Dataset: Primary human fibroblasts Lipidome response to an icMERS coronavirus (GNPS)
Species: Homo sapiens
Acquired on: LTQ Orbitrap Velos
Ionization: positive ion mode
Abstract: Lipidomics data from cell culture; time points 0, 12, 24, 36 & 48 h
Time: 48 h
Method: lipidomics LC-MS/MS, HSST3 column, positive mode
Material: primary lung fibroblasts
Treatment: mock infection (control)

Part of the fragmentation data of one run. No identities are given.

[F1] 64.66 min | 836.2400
357.0673=1.00
184.0732=0.78
149.0448=0.59
356.0699=0.55
355.0699=0.51
652.5991=0.46
221.0839=0.45
299.0616=0.40
301.0584=0.39
358.0677=0.37
300.0619=0.33
239.0947=0.29
359.0633=0.28
361.0255=0.27

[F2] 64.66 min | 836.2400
357.0963=1.00
356.1196=0.54
355.1011=0.50
776.7596=0.50
358.0860=0.39
359.0882=0.31
777.7129=0.28
283.0692=0.23
505.2000=0.19
819.2401=0.17
281.0760=0.15
507.1935=0.13
431.1406=0.13
282.0940=0.13

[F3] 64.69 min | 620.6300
602.7095=1.00
265.2780=0.23
601.7767=0.20
264.2931=0.17
590.7466=0.13
251.2706=0.13
250.2780=0.10
266.2647=0.09
603.3764=0.05
592.7861=0.04
252.2576=0.04
589.7471=0.03
283.2674=0.02
354.4029=0.02

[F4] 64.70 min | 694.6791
677.7433=1.00
676.7861=0.79
636.6658=0.32
675.9407=0.16
659.6883=0.12
658.6614=0.09
618.7339=0.06
606.8002=0.04
577.5920=0.04
638.7436=0.04
421.4785=0.03
631.8369=0.03
634.8513=0.03
337.3481=0.03

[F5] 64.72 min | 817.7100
184.0323=1.00
799.8398=0.30
184.9920=0.17
186.0208=0.05

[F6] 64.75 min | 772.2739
184.0732=1.00
221.0842=0.75
225.0428=0.66
149.0449=0.51
239.0947=0.48
299.0617=0.40
281.0511=0.22
295.1031=0.20
167.0554=0.14
355.0699=0.09
369.1219=0.07
207.0319=0.05
313.1138=0.04
285.0095=0.03

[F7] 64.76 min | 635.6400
617.6509=1.00
618.6852=0.43
429.5004=0.30
579.6407=0.21
245.1041=0.18
599.8583=0.12
430.5229=0.12
313.2880=0.12
369.3103=0.10
575.8602=0.08
603.7191=0.07
576.7212=0.06
523.5941=0.06
301.2251=0.06

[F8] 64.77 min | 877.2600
184.0782=1.00
735.7295=0.45
736.8004=0.40
858.9745=0.35
833.7710=0.26
818.8612=0.23
859.9811=0.21
817.8407=0.13
834.7977=0.12
185.0602=0.10
694.6862=0.10
816.8619=0.08
800.9548=0.05
595.7360=0.05

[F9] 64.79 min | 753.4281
379.4079=1.00
736.3042=0.61
340.0317=0.20
392.3313=0.10
622.8341=0.08
393.4389=0.08
697.6704=0.08
735.0646=0.07
696.7134=0.06
734.2998=0.03
362.4146=0.03
709.6378=0.02
378.0916=0.02
737.1062=0.02

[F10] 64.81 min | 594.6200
576.7071=1.00
577.6447=0.52
309.3546=0.18
310.3494=0.18
295.3067=0.17
267.3308=0.13
328.3748=0.12
559.6794=0.10
326.3538=0.08
270.2745=0.07
239.2338=0.05
536.6545=0.05
575.6608=0.05
311.2900=0.04

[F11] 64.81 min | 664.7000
496.2682=1.00
552.3311=0.74
495.2650=0.40
608.3932=0.26
352.3931=0.25
551.3278=0.19
646.6427=0.18
440.2061=0.12
646.7369=0.09
439.2028=0.07
298.3105=0.07
337.3101=0.06
184.0727=0.06
647.5478=0.04

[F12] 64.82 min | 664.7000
608.4733=1.00
646.7513=0.24
607.4425=0.14
552.4275=0.13
647.6574=0.06
629.6490=0.05
551.3886=0.04

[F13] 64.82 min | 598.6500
201.1270=1.00
202.1305=0.47
246.1847=0.23
579.6260=0.22
204.1379=0.15
325.3651=0.15
297.3345=0.12
173.0961=0.12
296.3309=0.11
580.6356=0.09
324.3624=0.08
219.1378=0.08
542.3824=0.06
269.3038=0.06

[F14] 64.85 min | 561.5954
543.6439=1.00
503.5818=0.15
542.7542=0.13
544.6319=0.10
477.5221=0.10
519.5966=0.07
393.3901=0.07
525.6673=0.06
435.4807=0.06
505.5466=0.05
351.2570=0.04
165.0922=0.04
309.2783=0.04
151.0826=0.04

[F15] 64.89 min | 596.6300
578.7418=1.00
579.7152=0.91
560.7728=0.37
561.7551=0.35
340.3874=0.21
577.7690=0.20
328.3841=0.14
201.1108=0.14
543.8064=0.12
296.3119=0.11
521.7028=0.10
538.7560=0.08
562.7256=0.08
268.3069=0.07

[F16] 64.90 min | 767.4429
393.4128=1.00
750.5387=0.39
749.7853=0.36
375.4253=0.31
711.6863=0.27
626.6399=0.22
340.0189=0.18
650.8621=0.09
748.8656=0.08
710.6677=0.06
625.7190=0.05
693.7310=0.05
636.8104=0.04
709.6990=0.04

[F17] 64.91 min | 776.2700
184.0333=1.00
759.0746=0.99
371.1506=0.62
297.1003=0.47
392.3230=0.42
221.0592=0.39
295.0673=0.38
223.0416=0.34
369.1478=0.29
373.2220=0.28
370.1979=0.26
757.8065=0.25
296.1083=0.25
591.7321=0.24

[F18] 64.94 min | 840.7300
184.0730=1.00
657.6318=0.32
781.6249=0.22
146.9815=0.10
656.6238=0.06
185.0762=0.05
207.9981=0.03
775.5395=0.03
124.9999=0.02

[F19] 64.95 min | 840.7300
781.7620=1.00
822.8076=0.46
655.6773=0.31
780.7816=0.14
699.8063=0.09
184.0961=0.08
793.6669=0.07
660.7918=0.06
763.7380=0.04
657.7438=0.03
823.9049=0.03
782.8660=0.03
797.7090=0.02
678.7374=0.02

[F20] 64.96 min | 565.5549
309.3055=1.00
547.6528=0.82
536.6857=0.70
537.6971=0.58
281.3218=0.45
546.6597=0.42
297.2924=0.25
253.2691=0.23
291.3282=0.22
327.3685=0.18
299.3419=0.15
548.5906=0.15
183.1154=0.13
169.1977=0.12

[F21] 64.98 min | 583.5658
565.6931=1.00
566.6797=0.21
527.4954=0.20
564.7082=0.18
313.3828=0.10
548.6999=0.09
229.1687=0.06
191.1219=0.05
525.6179=0.04
519.6629=0.04
282.3436=0.04
283.3385=0.04
528.5748=0.03
205.2304=0.03

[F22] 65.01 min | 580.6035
562.7022=1.00
545.6652=0.29
563.6494=0.23
561.6837=0.19
551.6881=0.14
537.7325=0.06
544.7021=0.06
552.7066=0.06
550.6740=0.05
534.6821=0.05
527.6879=0.04
312.2986=0.04
538.6921=0.04
506.6974=0.04

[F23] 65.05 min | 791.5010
184.0732=1.00
185.0768=0.13
668.6311=0.13
186.0775=0.08
322.0137=0.06
264.2686=0.06
95.0855=0.06
97.1009=0.04
109.1012=0.04
146.9817=0.04
123.1167=0.03
651.5286=0.03
560.6099=0.03
111.1168=0.02

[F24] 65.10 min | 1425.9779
1408.3717=1.00
851.6372=0.66
877.7047=0.56
771.7172=0.43
849.8239=0.43
1407.4170=0.42
865.7839=0.39
1366.3461=0.36
876.6014=0.30
823.9498=0.30
1017.8800=0.30
852.7871=0.29
1332.7523=0.29
1395.5474=0.29

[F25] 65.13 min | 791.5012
606.6335=1.00
435.4468=0.48
417.4694=0.24
184.0288=0.14
774.6554=0.12
605.6313=0.12
321.9380=0.11
773.8400=0.10
772.8676=0.07
650.7118=0.03
185.0372=0.03
731.7874=0.03

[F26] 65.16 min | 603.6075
585.6868=1.00
477.4838=0.14
519.5931=0.14
463.4786=0.13
435.4856=0.12
449.4536=0.12
393.3934=0.11
407.4445=0.10
421.4456=0.10
505.5854=0.10
567.6542=0.10
491.5048=0.10
533.6365=0.09
351.3204=0.09

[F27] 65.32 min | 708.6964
650.7322=1.00
691.8286=0.78
690.7837=0.75
652.6990=0.52
651.6676=0.49
632.8337=0.42
689.7466=0.31
409.4803=0.21
621.8348=0.20
673.7911=0.18
663.5807=0.15
184.1637=0.13
645.8665=0.12
648.4031=0.11

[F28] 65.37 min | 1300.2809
1282.1975=1.00
1240.2948=0.72
1253.0469=0.48
1226.1635=0.47
693.5941=0.41
699.6436=0.41
997.2815=0.39
697.7020=0.38
1232.8553=0.37
676.5917=0.35
1040.0406=0.33
1070.2533=0.32
696.6119=0.31
555.5463=0.31

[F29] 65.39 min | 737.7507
719.7601=1.00
681.7010=0.79
720.7843=0.39
702.7689=0.32
679.9121=0.30
701.8119=0.10
650.8691=0.09
677.7672=0.08
709.8226=0.08
453.5359=0.07
184.1008=0.05
625.7781=0.05
674.8948=0.04
722.0131=0.04

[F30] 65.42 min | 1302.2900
1284.3542=1.00
693.5972=0.62
727.6460=0.44
697.6666=0.40
1214.1720=0.34
1285.4088=0.34
699.5853=0.32
667.6056=0.31
720.6211=0.30
1010.8928=0.29
1011.9459=0.26
692.7018=0.26
708.5815=0.26
678.5351=0.25

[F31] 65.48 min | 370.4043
353.2845=1.00
314.3917=0.56
85.1000=0.54
175.2226=0.28
244.2528=0.25
328.3436=0.19
206.1132=0.19
135.1692=0.18
189.2018=0.17
201.2227=0.16
243.2775=0.15
247.2566=0.13
230.2881=0.13
312.3851=0.12

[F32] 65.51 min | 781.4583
407.4230=1.00
389.4458=0.40
764.3313=0.33
340.0031=0.13
725.6925=0.03

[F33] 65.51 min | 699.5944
429.3727=1.00
681.6608=0.54
357.3453=0.44
375.3344=0.16
269.2975=0.05
447.3848=0.03
385.3829=0.03

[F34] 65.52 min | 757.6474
739.8391=1.00
699.7172=0.43
738.7854=0.16
640.9006=0.12
740.7369=0.12
697.8047=0.10
645.7397=0.10
644.6116=0.10
616.8140=0.07
626.7930=0.06
721.7581=0.06
502.9695=0.05
281.0343=0.05
698.7096=0.05

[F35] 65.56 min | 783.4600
409.4595=1.00
766.6143=0.93
389.4574=0.55
765.8008=0.40
340.0751=0.25
342.0974=0.13
341.1329=0.10
723.7913=0.08
764.6075=0.07
724.7120=0.05
751.6912=0.05
652.3585=0.04
184.1653=0.04
747.8771=0.04

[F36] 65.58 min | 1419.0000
1244.9409=1.00
1401.3252=0.96
1358.4542=0.79
1359.2534=0.75
1306.2484=0.46
1344.4648=0.40
1244.2476=0.40
701.2729=0.39
1137.0553=0.38
792.9452=0.35
1231.4260=0.35
745.8085=0.33
481.4675=0.32
1064.1685=0.32

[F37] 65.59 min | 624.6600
300.3559=1.00
606.7866=0.64
605.8222=0.34
324.3792=0.19
268.2955=0.08
267.3016=0.08
588.7914=0.05
301.2543=0.04
338.4120=0.04

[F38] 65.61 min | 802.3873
184.0988=1.00
661.7556=0.74
784.8733=0.29
783.8843=0.24
185.1470=0.05
742.8540=0.05
743.7522=0.04
741.9618=0.04
785.7256=0.03
759.7175=0.03
744.8872=0.03
766.9587=0.03
765.9883=0.02
771.0237=0.02

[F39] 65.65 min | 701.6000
683.7067=1.00
430.3376=0.88
431.3373=0.81
682.6545=0.60
429.3654=0.50
358.3132=0.40
359.2972=0.33
357.3064=0.33
376.3844=0.15
377.3004=0.11
375.3825=0.11
269.2295=0.05
641.8015=0.04
684.7281=0.03

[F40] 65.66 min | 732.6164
184.0731=1.00
120.9954=0.33
102.9849=0.11
124.9998=0.05
193.0160=0.04

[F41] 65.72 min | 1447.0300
871.6227=1.00
872.7345=0.88
1429.2919=0.70
853.6255=0.59
874.6986=0.57
854.6084=0.44
873.6277=0.35
899.6990=0.34
845.6550=0.30
847.5634=0.29
846.6802=0.28
827.5045=0.23
848.7911=0.22
796.2037=0.22

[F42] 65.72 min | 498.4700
498.4663=1.00
269.3032=0.02
479.5386=0.02
268.3000=0.01
297.3346=0.01
241.2718=0.01
240.2684=0.01
296.3313=0.01
483.4384=0.01

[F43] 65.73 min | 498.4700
479.7131=1.00
483.5713=0.33

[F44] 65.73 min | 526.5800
526.5831=1.00
297.3347=0.38
269.3034=0.34
268.3002=0.27
296.3314=0.24
507.5695=0.22
508.5727=0.12
298.3381=0.08
270.3067=0.06
301.3294=0.04
273.2982=0.04
272.2949=0.03
300.3261=0.03
353.3974=0.02

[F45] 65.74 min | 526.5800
507.9221=1.00
508.9718=0.04

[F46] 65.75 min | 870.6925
183.9953=1.00
852.9186=0.32
851.9972=0.15
685.7025=0.08
812.8507=0.07
811.8209=0.05
853.8787=0.05
810.9340=0.05
606.6281=0.03
614.7006=0.03
834.9186=0.02
810.2231=0.02
613.6752=0.02
504.4857=0.02

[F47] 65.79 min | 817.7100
184.0963=1.00
799.8733=0.31
185.0801=0.14
676.7639=0.09
186.0675=0.05
799.1337=0.03

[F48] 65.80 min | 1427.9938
851.6971=1.00
853.7017=0.58
852.6047=0.56
850.5115=0.52
1409.9481=0.49
1396.4562=0.47
1410.6178=0.44
550.4924=0.33
1041.8784=0.33
1367.8817=0.31
577.7338=0.28
1340.2375=0.28
823.5771=0.28
878.2338=0.27

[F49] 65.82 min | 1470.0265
897.5826=1.00
871.6057=0.69
1453.4429=0.58
853.6235=0.53
879.6444=0.48
899.5408=0.31
895.5586=0.27
601.6642=0.24
896.5879=0.20
869.5582=0.19
1411.7830=0.17
846.7948=0.16
845.0988=0.15
908.9468=0.15

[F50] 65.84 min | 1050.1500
525.5793=1.00
526.5828=0.51
524.5759=0.48
268.2997=0.02

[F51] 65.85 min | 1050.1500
525.6977=1.00
524.8195=0.55
526.5919=0.45

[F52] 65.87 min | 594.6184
576.7533=1.00
295.3365=0.79
267.3311=0.77
323.3727=0.51
239.2763=0.33
309.3835=0.14
310.3863=0.13
577.7122=0.10
565.7482=0.09
575.7734=0.08
296.1237=0.06
566.7200=0.06
326.3765=0.05
559.7183=0.05

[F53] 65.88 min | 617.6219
599.7070=1.00
365.4066=0.14
393.3931=0.14
407.4314=0.13
351.3461=0.13
323.3238=0.12
379.3958=0.12
309.3396=0.12
435.4974=0.12
267.2190=0.12
449.4913=0.12
337.3169=0.11
491.5208=0.11
295.2549=0.11

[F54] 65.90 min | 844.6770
184.0526=1.00
826.9403=0.35
659.7107=0.13
825.9432=0.09
785.7761=0.09
703.8228=0.06
784.9421=0.05
786.9141=0.03
185.0312=0.03
828.0338=0.03
808.9916=0.02
783.9734=0.02

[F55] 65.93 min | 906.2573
355.0695=1.00
359.0282=0.83
221.0840=0.56
299.0615=0.50
149.0447=0.47
341.0175=0.44
225.0426=0.40
239.0945=0.35
184.0731=0.33
429.0883=0.32
285.0093=0.31
281.0509=0.28
415.0361=0.19
400.9844=0.14

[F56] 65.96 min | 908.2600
355.0694=1.00
359.0280=0.89
149.0447=0.80
221.0840=0.79
225.0425=0.68
299.0615=0.67
239.0945=0.56
357.0670=0.54
361.0257=0.53
341.0176=0.49
356.0703=0.47
285.0091=0.43
360.0285=0.40
184.0730=0.37

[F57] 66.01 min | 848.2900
184.0730=1.00
221.0839=0.77
225.0425=0.65
149.0447=0.54
239.0943=0.52
299.0613=0.32
295.1029=0.21
281.0510=0.20
226.0422=0.17
222.0847=0.16
223.0802=0.16
227.0389=0.15
167.0551=0.15
301.0583=0.14

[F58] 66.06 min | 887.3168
868.9709=1.00
869.9034=0.54
827.8544=0.22
826.9307=0.17
828.8112=0.15
850.8907=0.10
851.9675=0.09
855.0328=0.08
829.8638=0.08
855.9114=0.06
841.0383=0.06
871.0692=0.05
831.0009=0.05
755.9009=0.05

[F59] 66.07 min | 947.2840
929.9720=1.00
930.9938=0.80
887.8889=0.24
931.9141=0.21
889.8274=0.20
912.9956=0.18
911.8101=0.16
872.1282=0.15
891.8812=0.14
863.9185=0.13
915.8539=0.12
888.8884=0.10
663.5022=0.10
890.8562=0.10

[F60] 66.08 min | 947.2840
929.0259=1.00
929.9827=0.93
888.9451=0.28
911.9865=0.21
887.0042=0.21
887.9069=0.15
898.0193=0.13
911.0891=0.12
815.9174=0.10
889.9142=0.09
915.0659=0.07
579.6717=0.07
872.9387=0.07
673.5156=0.07

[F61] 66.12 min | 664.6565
608.4698=1.00
646.7539=0.42
607.5845=0.13
552.4257=0.12
647.7143=0.09
629.6407=0.08
609.1243=0.05
606.5201=0.04
551.3953=0.03
628.7542=0.02

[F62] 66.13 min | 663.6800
551.3276=1.00
495.2647=0.62
607.3903=0.59
439.2020=0.03
645.6855=0.02

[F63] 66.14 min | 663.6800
607.4585=1.00
551.4243=0.13
645.7602=0.07
608.2217=0.05
646.8022=0.02

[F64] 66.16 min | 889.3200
870.9259=1.00
871.8890=0.97
830.9740=0.42
831.7821=0.25
872.8898=0.20
829.8088=0.18
828.8959=0.13
857.8977=0.11
854.0117=0.10
615.5279=0.10
853.1719=0.10
815.1266=0.09
856.6000=0.09
575.5814=0.08

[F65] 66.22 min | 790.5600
605.6302=1.00
183.9860=0.33
772.8358=0.11
771.8625=0.07
649.6567=0.07
184.9747=0.07
747.6876=0.03
605.0106=0.03

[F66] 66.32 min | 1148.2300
624.7653=1.00
524.6454=0.23
623.8029=0.17
622.7548=0.06
1130.1941=0.04
539.4132=0.02
625.8276=0.02
525.6460=0.02

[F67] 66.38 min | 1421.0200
1403.4945=1.00
1402.4385=0.81
1390.2896=0.61
1361.4207=0.38
897.8973=0.36
1284.3292=0.35
896.9124=0.34
1385.3453=0.33
848.6283=0.32
1389.2075=0.32
547.6019=0.30
873.5983=0.28
844.6735=0.28
827.3224=0.26

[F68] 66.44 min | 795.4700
184.0732=1.00
264.2684=0.27
265.2720=0.13
185.0768=0.11
777.7080=0.10
340.0040=0.05
739.5888=0.05
109.1012=0.04
95.0855=0.04
664.7351=0.04
123.1166=0.04
97.1011=0.03
282.2777=0.03
111.1170=0.03

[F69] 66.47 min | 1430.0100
1412.2694=1.00
853.7273=0.62
821.7644=0.54
1300.4791=0.53
827.7352=0.48
1370.4633=0.44
825.6530=0.43
854.6859=0.37
1130.1653=0.33
851.6991=0.31
799.8428=0.31
1411.3594=0.30
824.7568=0.30
1413.2751=0.30

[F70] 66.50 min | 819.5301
463.5011=1.00
184.0273=0.29
801.9174=0.29
802.6134=0.19
800.9723=0.18
321.9938=0.16
634.7050=0.10
185.0712=0.07
678.8053=0.05
763.8099=0.05
759.7894=0.04
760.8120=0.04
186.1025=0.03
745.6036=0.03

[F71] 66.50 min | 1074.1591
550.5913=1.00
524.5757=0.94
551.5947=0.25
525.5796=0.24
296.3307=0.04
268.2999=0.02

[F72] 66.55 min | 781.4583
407.4226=1.00
389.4034=0.39
764.5385=0.29
763.8455=0.18
340.0057=0.14
762.8589=0.09
721.5841=0.08
725.6562=0.07
392.3278=0.05
722.7142=0.05
640.7867=0.03
656.7850=0.03
746.8676=0.02
393.4030=0.02

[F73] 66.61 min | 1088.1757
538.5903=1.00
550.5903=0.94
564.6056=0.78
524.5751=0.28
459.3347=0.11
487.3671=0.09
95.0852=0.08
106.8915=0.08
184.0739=0.06
832.7378=0.05
583.6682=0.05
880.3383=0.04

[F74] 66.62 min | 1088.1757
524.6586=1.00
564.7064=0.73
538.6666=0.71
550.7081=0.69
1070.1890=0.44
1071.1190=0.17
1028.1969=0.15
624.7238=0.14
1056.1317=0.10
652.6645=0.10
623.6332=0.08
459.4421=0.07
651.7203=0.07
464.5252=0.07

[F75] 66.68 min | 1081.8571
1064.1957=1.00
473.4081=0.62
1063.2577=0.47
1050.1853=0.40
1022.0975=0.28
1024.0278=0.26
781.7792=0.25
445.4750=0.20
1023.0619=0.20
1065.2546=0.20
604.7079=0.16
474.4921=0.16
605.6483=0.14
475.4946=0.12

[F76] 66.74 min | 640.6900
622.7653=1.00
605.8046=0.23
604.7750=0.15
623.6577=0.10
622.1190=0.08
584.5748=0.03
568.7717=0.02
594.8080=0.02
283.2858=0.02

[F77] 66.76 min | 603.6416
585.6865=1.00
265.2579=0.36
545.6392=0.21
586.6491=0.15
561.6781=0.11
584.6932=0.11
529.6018=0.11
321.2762=0.11
519.6758=0.09
567.6761=0.09
435.4825=0.09
247.2331=0.08
393.4449=0.07
477.5623=0.07

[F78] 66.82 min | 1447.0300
872.6425=1.00
1428.6147=0.85
854.5868=0.68
1429.4058=0.66
873.6331=0.62
840.7284=0.54
820.8601=0.54
898.8975=0.52
853.6411=0.50
1386.2792=0.48
826.7305=0.46
1389.1887=0.44
871.6687=0.41
1387.4307=0.40

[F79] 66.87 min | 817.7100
184.0579=1.00
799.9060=0.39
185.0637=0.17
799.2263=0.07
186.0529=0.06
676.8468=0.06
757.8538=0.05
800.7040=0.04
759.9244=0.04
761.7213=0.03
743.8271=0.03
781.8778=0.03
785.8912=0.02

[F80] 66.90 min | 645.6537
627.7348=1.00
561.6791=0.12
463.4985=0.12
519.5519=0.12
505.5527=0.11
609.7234=0.11
421.5056=0.10
435.4813=0.10
547.5928=0.09
393.3972=0.09
407.4120=0.08
533.6193=0.08
379.4037=0.08
587.6966=0.07

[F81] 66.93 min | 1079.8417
1048.0583=1.00
1062.1869=0.75
554.7324=0.58
1061.4419=0.39
473.4620=0.39
526.7377=0.36
525.6902=0.35
553.7764=0.27
1021.8047=0.27
667.5904=0.24
779.6519=0.23
555.6484=0.21
505.5368=0.19
540.8055=0.17

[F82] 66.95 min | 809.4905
435.4886=1.00
417.4852=0.47
792.3542=0.29
340.0336=0.13
750.7317=0.05
790.9691=0.03
749.6698=0.02

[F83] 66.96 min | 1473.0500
871.4635=1.00
899.7448=0.72
897.8337=0.57
1455.3197=0.50
873.5962=0.43
881.7063=0.35
853.6678=0.33
872.4906=0.31
849.6450=0.29
1415.0256=0.29
896.5946=0.26
898.7125=0.23
878.7365=0.22
830.5266=0.22

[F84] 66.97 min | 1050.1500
525.5789=1.00
524.5754=0.50
526.5823=0.49
268.2995=0.03
296.3306=0.02

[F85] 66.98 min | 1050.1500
525.7042=1.00
524.7516=0.57
526.6481=0.49
1050.1449=0.02
527.3752=0.02

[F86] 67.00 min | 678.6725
662.8573=1.00
661.8694=0.70
660.8833=0.44
548.7698=0.19

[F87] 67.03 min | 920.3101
184.0730=1.00
221.0839=0.51
225.0425=0.45
239.0944=0.32
149.0447=0.31
299.0613=0.27
295.1026=0.15
281.0508=0.14
167.0552=0.09
355.0695=0.07
369.1215=0.05
207.0315=0.03
285.0092=0.03
550.5925=0.03

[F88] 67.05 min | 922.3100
184.0730=1.00
225.0424=0.34
221.0838=0.34
149.0446=0.25
239.0942=0.22
299.0611=0.15
281.0507=0.10
524.5746=0.09
185.0765=0.09
167.0551=0.09
222.0841=0.08
226.0424=0.07
227.0381=0.07
295.1023=0.06

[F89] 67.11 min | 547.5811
529.6672=1.00
530.5972=0.34
474.4928=0.17
463.5318=0.14
393.4108=0.13
379.3445=0.13
151.0934=0.11
435.5094=0.11
407.4927=0.10
351.4125=0.09
193.1653=0.08
309.3827=0.08
295.2577=0.07
473.5745=0.06

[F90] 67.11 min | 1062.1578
538.5909=1.00
524.5755=0.99
539.5944=0.15
525.5792=0.14
296.3307=0.04
268.2997=0.02

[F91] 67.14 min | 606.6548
588.7812=1.00
548.7111=0.37
578.8010=0.30
587.8085=0.22
284.3417=0.19
589.7386=0.18
556.7124=0.17
338.4211=0.12
574.7147=0.12
